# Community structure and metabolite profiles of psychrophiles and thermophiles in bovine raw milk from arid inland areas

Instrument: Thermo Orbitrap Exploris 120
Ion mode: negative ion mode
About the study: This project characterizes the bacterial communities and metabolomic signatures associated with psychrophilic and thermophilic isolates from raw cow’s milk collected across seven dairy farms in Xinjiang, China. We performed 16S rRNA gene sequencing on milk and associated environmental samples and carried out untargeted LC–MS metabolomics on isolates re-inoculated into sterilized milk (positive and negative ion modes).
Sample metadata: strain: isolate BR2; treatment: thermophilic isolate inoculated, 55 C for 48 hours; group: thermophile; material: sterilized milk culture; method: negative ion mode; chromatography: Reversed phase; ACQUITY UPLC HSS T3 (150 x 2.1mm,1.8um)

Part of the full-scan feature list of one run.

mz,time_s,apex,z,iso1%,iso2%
111.0205,89,5.8e4,-,-,-
130.0878,89,6.1e4,-,-,-
274.8815,90,4.6e4,-,-,-
338.7961,92,2.0e4,-,-,-
111.0204,93,5.5e4,-,-,-
337.7976,94,1.8e4,-,-,-
470.9063,94,1.3e4,-,-,-
111.0204,94,5.5e4,-,-,-
340.7968,95,2.7e4,1,24,-
130.0878,97,6.1e4,-,-,-
294.8321,97,2.2e4,-,-,-
389.9875,98,2.3e4,-,-,-
140.9865,98,1.4e4,-,-,-
114.9891,98,1.3e4,-,-,-
457.9163,98,1.1e5,-,-,-
456.9176,98,5.0e4,-,-,-
375.9563,98,2.4e4,-,-,-
437.9687,98,1.6e4,-,-,-
357.9902,98,1.9e5,-,-,-
385.9854,98,9.4e4,-,-,-
383.9856,98,5.7e4,-,-,-
194.0466,98,5.0e4,-,-,-
386.9875,98,4.6e4,-,-,-
363.9940,98,4.4e4,-,-,-
343.9960,98,3.8e4,1,15,-
339.9955,98,1.8e4,-,-,-
459.9169,99,1.7e5,1,18,18
387.9861,99,1.3e5,1,14,-
355.9904,99,1.1e5,-,-,-
358.9925,99,8.1e4,-,-,-
455.9162,99,6.7e4,-,-,-
458.9184,99,6.0e4,-,-,-
384.9872,99,3.3e4,-,-,-
377.9567,99,3.2e4,1,21,40
463.9198,99,2.9e4,1,23,-
391.9892,99,2.6e4,-,-,-
373.9566,99,1.5e4,-,-,-
356.9919,99,6.3e4,-,-,-
275.9615,99,3.8e4,-,-,-
341.9953,99,2.7e4,-,-,-
374.9581,99,1.4e4,-,-,-
554.8764,103,1.7e4,1,54,-
227.1296,103,1.3e4,-,-,-
112.9861,103,7.8e4,-,-,-
114.9890,103,1.3e4,-,-,-
351.1307,104,4.6e4,1,21,-
217.8546,105,1.6e4,-,-,-
126.0313,106,1.3e4,-,-,-
129.0566,106,9.3e4,-,-,-
100.9340,106,9.1e4,-,-,-
111.0204,106,5.8e4,-,-,-
216.8545,106,6.1e4,-,-,-
266.0210,106,1.9e4,-,-,-
194.9177,107,2.9e4,-,-,-
579.0304,107,1.4e4,-,-,-
316.8484,107,1.4e4,-,-,-
345.9642,107,1.3e4,-,-,-
129.0561,107,1.2e5,-,-,-
237.8720,107,1.1e5,-,-,-
234.8729,107,9.9e4,-,-,-
194.9178,107,3.3e4,-,-,-
198.9548,107,2.2e4,-,-,-
300.9668,107,2.1e4,-,-,-
210.9323,107,2.0e4,-,-,-
493.9828,107,1.4e4,-,-,-
312.0141,107,1.4e5,1,21,50
273.8921,107,9.0e4,-,-,-
181.0067,107,4.3e4,1,19,36
162.0565,107,2.7e4,-,-,-
347.0115,107,2.7e4,-,-,-
509.9601,107,1.5e4,-,-,-
173.0560,107,1.4e4,-,-,-
240.8716,108,1.7e5,-,-,-
100.9340,108,1.2e5,-,-,-
236.8712,108,7.3e4,-,-,-
239.8722,108,6.8e4,-,-,-
253.9690,108,3.3e4,-,-,-
465.0488,108,2.7e4,1,31,65
443.9693,108,2.1e4,-,-,-
539.9758,108,1.8e4,-,-,-
101.9342,108,1.4e4,-,-,-
117.9291,108,1.4e5,-,-,-
238.8709,108,1.2e5,-,-,-
130.0878,108,6.1e4,-,-,-
297.9589,108,4.3e4,1,18,39
380.0015,108,3.0e4,-,-,-
426.9961,108,2.2e4,-,-,-
274.8914,108,2.1e4,-,-,-
140.9865,108,1.6e4,-,-,-
581.0283,108,1.5e4,-,-,-
144.9239,108,1.4e4,-,-,-
129.0561,108,1.2e5,-,-,-
242.8738,108,6.6e4,-,-,-
122.0252,108,4.7e4,-,-,-
441.9722,108,4.1e4,-,-,-
427.9916,108,3.1e4,-,-,-
238.9135,108,2.8e4,-,-,-
318.8490,108,1.9e4,-,-,-
315.8949,108,1.7e4,-,-,-
381.9987,108,1.5e4,-,-,-
425.9946,109,4.7e4,-,-,-
327.9917,109,3.9e4,1,17,31
555.9534,109,2.9e4,1,45,60
255.8812,109,2.4e4,-,-,-
571.9314,109,1.4e4,-,-,-
317.8912,109,1.6e4,-,-,-
541.9739,109,1.5e4,-,-,-
401.1829,110,1.5e4,-,-,-
194.9170,110,2.4e4,-,-,-
310.0943,111,8.2e4,-,-,-
116.9256,111,2.2e4,-,-,-
540.9777,111,1.4e4,-,-,-
274.9571,113,3.7e4,-,-,-
196.0114,114,1.4e4,-,-,-
122.0252,114,4.3e4,-,-,-
101.0251,115,9.5e4,-,-,-
129.0561,116,7.3e4,-,-,-
111.0204,117,4.8e4,-,-,-
281.1252,117,1.8e4,-,-,-
470.9072,117,1.4e4,-,-,-
273.9609,118,3.5e4,-,-,-
387.9416,119,1.9e4,-,-,-
322.9424,119,2.8e4,-,-,-
345.1201,120,3.2e4,-,-,-
388.9381,120,1.9e4,-,-,-
386.9404,121,4.2e4,-,-,-
402.9180,123,8.1e4,-,-,-
468.1738,123,3.2e4,-,-,-
422.1681,123,1.4e4,-,-,-
111.0204,123,5.8e4,-,-,-
374.0950,123,2.9e4,-,-,-
194.9179,123,2.4e4,-,-,-
464.0143,123,1.6e4,-,-,-
117.9291,124,1.8e5,-,-,-
342.0388,124,1.8e4,-,-,-
404.9153,124,2.8e4,-,-,-
362.0419,124,2.4e4,-,-,-
288.9374,124,1.8e5,1,20,-
343.0372,124,1.2e5,-,-,-
260.1146,124,5.4e4,-,-,-
378.0507,124,4.4e4,-,-,-
556.0506,124,2.9e4,-,-,-
404.0048,124,1.4e4,-,-,-
323.1105,125,1.8e5,1,16,-
159.9795,125,9.9e4,-,-,-
434.1679,125,9.2e4,1,18,-
488.0762,125,8.4e4,1,40,31
114.9345,125,8.2e4,-,-,-
387.0272,125,5.1e4,1,22,-
442.0701,125,3.3e4,1,37,-
521.2368,125,2.2e4,-,-,-
557.0534,125,2.0e4,-,-,-
558.0511,125,1.8e4,1,43,-
602.8682,125,1.3e4,-,-,-
160.9767,125,1.3e5,-,-,-
130.9841,125,1.1e5,-,-,-
129.0562,125,9.9e4,-,-,-
194.9177,125,2.4e4,-,-,-
340.0407,125,1.7e4,-,-,-
439.0256,125,1.6e4,-,-,-
300.0941,125,1.6e4,-,-,-
112.9554,125,1.6e4,-,-,-
307.1348,125,1.3e4,-,-,-
130.0878,126,6.9e4,-,-,-
208.9352,126,4.5e4,-,-,-
188.0569,126,3.8e4,-,-,-
358.0458,126,3.2e4,-,-,-
290.9345,126,2.7e4,-,-,-
344.0397,126,2.5e4,-,-,-
406.0053,126,2.1e4,-,-,-
405.0062,126,1.4e4,-,-,-
122.0252,126,5.0e4,-,-,-
229.1453,126,2.8e4,-,-,-
114.9891,126,3.2e4,-,-,-
403.9193,126,2.7e4,-,-,-
160.9830,126,1.7e4,-,-,-
476.0210,127,2.0e4,-,-,-
210.9323,127,1.8e4,-,-,-
274.8916,127,1.9e4,-,-,-
102.9892,128,1.4e4,-,-,-
554.8763,128,1.9e4,-,-,-
131.9849,128,1.7e4,-,-,-
140.9866,129,1.6e4,-,-,-
429.0026,129,1.7e4,-,-,-
132.9817,130,2.1e4,-,-,-
130.0878,131,5.5e4,-,-,-
117.9291,132,1.1e5,-,-,-
244.9649,132,3.5e4,-,-,-
371.0996,133,1.6e4,-,-,-
272.9599,134,1.2e5,-,-,-
111.0204,136,4.9e4,-,-,-
468.1740,136,1.6e4,-,-,-
422.1685,137,1.3e4,-,-,-
194.9176,137,1.6e4,-,-,-
114.9890,138,1.5e4,-,-,-
194.9180,140,1.4e4,-,-,-
600.8698,140,1.5e4,-,-,-
130.0878,140,5.4e4,-,-,-
333.1568,140,4.0e4,1,16,-
194.9178,142,1.5e4,-,-,-
117.9291,143,9.8e4,-,-,-
281.1252,143,3.8e4,1,20,-
130.0878,143,5.2e4,-,-,-
173.1189,144,1.8e4,-,-,-
101.0248,147,1.0e5,-,-,-
237.1141,148,8.0e4,1,15,-
112.9866,149,4.7e4,-,-,-
111.0204,149,4.9e4,-,-,-
227.1297,150,1.3e4,-,-,-
194.9177,151,1.3e4,-,-,-
130.0878,151,5.5e4,-,-,-
117.9291,153,9.4e4,-,-,-
112.9861,154,5.0e4,-,-,-
355.1620,154,3.7e4,1,20,-
117.9291,159,8.9e4,-,-,-
112.9867,161,4.3e4,-,-,-
194.9170,162,1.6e4,-,-,-
194.9181,162,1.3e4,-,-,-
486.8859,164,1.4e4,-,-,-
122.0252,165,4.1e4,-,-,-
194.9180,166,1.3e4,-,-,-
117.9291,167,8.3e4,-,-,-
130.0878,170,5.1e4,-,-,-
111.0204,170,5.0e4,-,-,-
616.8473,174,2.0e4,-,-,-
418.8957,174,5.6e4,-,-,-
117.9291,175,8.5e4,-,-,-
419.8973,175,1.4e4,-,-,-
130.0878,176,5.0e4,-,-,-
111.0204,177,4.8e4,-,-,-
194.0466,178,8.1e4,-,-,-
114.9890,178,1.6e4,-,-,-
117.9291,179,8.8e4,-,-,-
194.9176,181,1.3e4,-,-,-
130.0878,182,5.5e4,1,9,-
117.9291,182,7.9e4,-,-,-
111.0204,183,4.7e4,-,-,-
117.9291,184,7.7e4,-,-,-
111.0205,186,5.1e4,-,-,-
146.9617,186,7.0e4,-,-,-
371.1723,186,2.5e4,-,-,-
143.9161,187,1.4e5,-,-,-
372.0947,187,1.9e4,-,-,-
130.0878,190,5.3e4,-,-,-
117.9291,193,7.5e4,-,-,-
153.0199,193,4.9e4,1,10,-
632.8248,193,1.5e4,-,-,-
182.0465,195,9.2e4,-,-,-
340.1260,195,1.7e4,-,-,-
101.0251,196,8.0e4,-,-,-
117.9291,197,8.4e4,-,-,-
178.9495,197,1.9e4,-,-,-
111.0205,197,4.8e4,-,-,-
434.8732,198,1.5e4,-,-,-
117.9291,198,7.9e4,-,-,-
175.9600,199,2.8e4,-,-,-
117.9291,199,8.0e4,-,-,-
240.0442,200,1.6e4,-,-,-
502.8658,200,1.3e4,-,-,-
304.9151,200,6.8e4,-,-,-
111.0205,200,4.9e4,-,-,-
129.0562,201,8.0e4,-,-,-
130.0878,201,5.6e4,-,-,-
166.0516,201,4.0e4,-,-,-
391.1260,202,2.7e4,1,18,-
293.1253,203,1.7e4,-,-,-
122.0252,203,4.0e4,-,-,-
335.1725,204,2.0e4,-,-,-
117.9291,205,8.9e4,-,-,-
117.9291,206,8.5e4,-,-,-
146.9239,206,3.0e4,-,-,-
472.1476,207,3.9e4,1,25,-
449.2044,207,2.3e4,1,21,-
373.1879,208,2.5e4,-,-,-
436.8685,208,2.0e4,-,-,-
413.1468,208,1.9e4,1,28,-
111.0204,209,5.0e4,-,-,-
194.9249,209,1.3e4,-,-,-
447.1524,210,1.1e5,1,22,5
771.2021,212,4.6e4,1,42,13
239.1297,212,1.9e4,-,-,-
570.8539,212,1.4e4,-,-,-
162.0202,212,3.6e4,-,-,-
518.1534,212,1.5e4,1,39,-
323.9643,213,1.3e4,-,-,-
315.1097,213,7.8e4,1,19,-
227.1296,213,6.4e4,1,17,-
327.9649,213,3.7e4,-,-,-
325.9642,213,2.7e4,-,-,-
209.1190,213,2.4e4,-,-,-
537.1844,214,5.4e4,1,24,-
483.2102,214,1.6e4,-,-,-
302.0318,215,1.4e4,-,-,-
420.8916,215,1.7e4,-,-,-
195.0668,215,1.6e4,-,-,-
131.0718,215,1.4e4,-,-,-
194.9179,215,1.3e4,-,-,-
424.0732,216,4.2e4,1,34,-
486.0581,216,4.2e4,1,18,-
538.0558,216,3.3e4,1,39,26
192.9295,216,2.6e4,-,-,-
195.9142,216,1.5e4,-,-,-
305.9759,216,5.6e4,-,-,-
111.0204,216,5.4e4,-,-,-
392.0765,216,5.2e4,1,16,32
194.0463,216,2.9e4,-,-,-
456.0257,216,2.9e4,1,26,-
419.0955,216,2.5e4,-,-,-
144.9163,216,2.3e4,-,-,-
554.0324,216,2.3e4,1,40,-
101.0248,216,9.9e4,-,-,-
287.0321,216,1.7e4,-,-,-
470.0805,216,1.6e4,-,-,-
195.9144,216,1.4e4,-,-,-
431.1935,217,1.1e5,1,25,-
129.0562,217,9.1e4,-,-,-
122.0252,217,4.8e4,-,-,-
677.1238,217,2.1e4,1,34,-
255.8812,217,1.6e4,-,-,-
183.1032,217,1.5e4,-,-,-
274.8913,217,1.4e4,-,-,-
372.0946,217,3.3e4,1,24,-
693.1011,217,2.2e4,1,36,-
196.0621,217,2.0e4,-,-,-
613.2197,217,1.4e4,-,-,-
117.9291,217,1.1e5,-,-,-
345.2292,217,5.0e4,1,22,-
102.9340,217,1.9e4,-,-,-
148.9193,217,1.4e4,-,-,-
171.1033,218,7.0e4,1,13,-
130.0878,218,6.5e4,-,-,-
518.1535,218,1.7e4,-,-,-
547.2417,218,5.7e4,1,30,-
117.9291,219,1.1e5,-,-,-
100.9340,219,4.5e4,-,-,-
229.1453,219,1.8e4,-,-,-
393.1780,219,1.4e4,-,-,-
244.9982,219,1.3e4,-,-,-
239.1297,219,9.8e4,1,15,-
355.9747,219,2.5e4,-,-,-
357.9753,219,3.2e4,-,-,-
353.9747,219,1.9e4,-,-,-
727.2485,220,7.7e4,1,36,10
130.0878,220,6.1e4,1,10,-
681.2431,220,1.8e4,1,47,-
273.1716,220,1.8e4,-,-,-
365.1463,221,1.4e4,-,-,-
427.1834,222,4.3e4,1,21,-
418.1521,222,1.4e4,-,-,-
431.1935,222,1.0e5,1,22,-
194.9179,223,1.4e4,-,-,-
423.1804,223,2.6e4,1,26,-
421.1379,223,1.6e4,-,-,-
594.1704,224,6.1e4,1,27,-
271.1560,224,1.4e4,-,-,-
243.9873,224,6.6e4,2,22,-
101.0248,225,9.9e4,-,-,-
357.1930,225,1.6e4,-,-,-
306.9103,225,1.6e4,-,-,-
427.1625,225,6.1e4,1,28,-
273.1716,225,1.9e4,-,-,-
117.9291,225,1.1e5,-,-,-
403.1623,225,2.8e4,1,25,-
593.1538,226,5.6e4,-,-,-
194.9178,226,1.4e4,-,-,-
164.0359,226,2.3e4,-,-,-
727.1873,226,1.7e4,-,-,-
207.0128,226,1.7e4,-,-,-
117.9291,227,1.2e5,-,-,-
173.1189,227,1.9e4,-,-,-
405.1779,227,6.3e4,1,18,-
295.1408,228,6.0e4,1,13,-
353.1827,228,2.7e4,-,-,-
623.1643,229,1.2e5,1,28,8
299.1875,229,2.0e4,-,-,-
327.2189,229,1.4e4,-,-,-
209.1189,229,1.3e4,-,-,-
130.0878,229,6.8e4,-,-,-
577.1587,230,9.1e4,1,31,8
111.0204,230,5.5e4,-,-,-
225.1140,230,3.3e4,-,-,-
121.0299,231,1.0e5,1,7,-
615.1593,231,1.3e4,-,-,-
433.2094,231,1.1e5,1,22,-
340.1047,231,1.7e4,-,-,-
117.9291,232,1.2e5,-,-,-
439.1835,232,8.3e4,1,21,-
363.0765,232,7.4e4,1,16,-
319.1344,232,1.6e4,-,-,-
392.0769,232,1.3e4,-,-,-
378.8918,232,1.3e4,-,-,-
402.1054,232,1.1e5,1,19,-
795.2019,232,6.8e4,1,41,13
183.0053,232,4.4e4,-,-,-
749.1957,232,2.9e4,1,57,-
803.1830,232,2.5e4,1,46,39
242.9894,232,1.4e4,-,-,-
461.1683,232,1.3e4,-,-,-
129.0562,233,1.0e5,-,-,-
130.0878,233,7.3e4,-,-,-
